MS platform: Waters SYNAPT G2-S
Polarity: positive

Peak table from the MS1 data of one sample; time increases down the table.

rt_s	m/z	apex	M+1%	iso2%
252	151.112	5.7e2	-	-
252	279.078	3.4e2	-	-
252	233.117	3.0e2	-	-
252	141.959	2.8e2	-	-
253	299.103	1.6e3	-	-
253	281.094	9.0e2	-	-
253	251.162	6.6e2	-	-
253	106.066	6.2e2	-	-
253	175.148	5.4e2	-	-
253	403.139	3.8e2	-	-
254	372.238	3.2e3	24	-
255	133.102	8.8e2	-	-
255	264.122	6.4e2	-	-
255	357.005	3.4e2	-	-
255	152.106	3.3e2	-	-
256	173.133	1.3e3	-	-
256	264.119	6.2e2	-	-
256	240.102	6.1e2	-	-
257	407.167	3.8e3	22	-
257	191.143	3.1e3	16	-
257	485.192	1.4e3	-	-
257	394.222	1.3e3	24	-
257	423.136	9.3e2	-	-
257	135.081	5.7e2	-	-
257	334.204	5.2e2	-	-
257	385.184	4.3e2	-	-
257	231.139	3.4e2	-	-
258	209.154	1.0e3	-	-
258	301.070	9.3e2	-	-
258	367.174	7.7e2	-	-
258	109.065	5.5e2	-	-
258	130.050	5.2e2	-	-
258	270.169	4.2e2	-	-
260	308.147	5.3e3	25	-
260	335.022	2.3e3	18	-
260	237.146	1.0e3	-	-
260	137.133	8.8e2	-	-
260	286.165	7.1e2	-	-
260	175.112	6.2e2	-	-
260	207.100	6.1e2	-	-
260	145.102	4.2e2	-	-
260	279.159	4.0e2	-	-
260	415.195	3.1e2	-	-
260	253.143	3.1e2	-	-
261	268.155	1.5e3	-	-
261	167.107	1.0e3	-	-
261	136.922	5.2e2	-	-
261	151.112	4.5e2	-	-
261	462.234	3.3e2	-	-
262	299.128	2.0e3	-	-
262	281.117	1.4e3	-	-
262	266.138	5.0e2	-	-
262	379.135	4.8e2	-	-
262	294.129	4.6e2	-	-
262	258.169	3.9e2	-	-
263	170.060	5.7e2	-	-
263	133.066	3.5e2	-	-
263	247.169	3.5e2	-	-
264	291.119	6.5e2	-	-
264	331.209	3.0e2	-	-
265	299.055	5.0e3	17	-
265	275.092	2.8e3	20	-
265	451.122	9.7e2	-	-
265	205.123	9.2e2	-	-
265	149.060	6.6e2	-	-
265	259.097	6.1e2	-	-
265	227.125	3.2e2	-	-
266	183.102	4.3e2	-	-
267	720.414	8.4e2	-	-
267	560.328	6.9e2	-	-
267	280.096	3.3e2	-	-
268	325.212	3.2e3	20	-
268	223.095	8.4e2	-	-
268	165.092	6.3e2	-	-
268	463.156	5.1e2	-	-
268	245.076	3.7e2	-	-
268	337.024	3.7e2	-	-
268	339.018	3.6e2	-	-
268	594.337	3.0e2	-	-
268	147.081	2.9e2	-	-
269	364.139	1.9e3	-	-
269	372.238	1.6e3	-	-
269	277.047	1.5e3	-	-
269	239.059	1.5e3	-	-
269	458.201	1.4e3	31	-
269	265.143	1.2e3	22	-
269	236.110	8.9e2	-	-
269	322.126	8.2e2	-	-
269	299.093	6.6e2	-	-
269	267.121	5.3e2	-	-
269	247.134	4.9e2	-	-
269	173.083	4.4e2	-	-
269	497.143	3.8e2	-	-
269	411.136	3.6e2	-	-
270	299.128	2.1e3	21	-
270	390.120	1.3e3	18	-
270	281.118	1.1e3	-	-
270	396.111	9.6e2	-	-
270	304.116	8.8e2	-	-
270	197.063	7.8e2	-	-
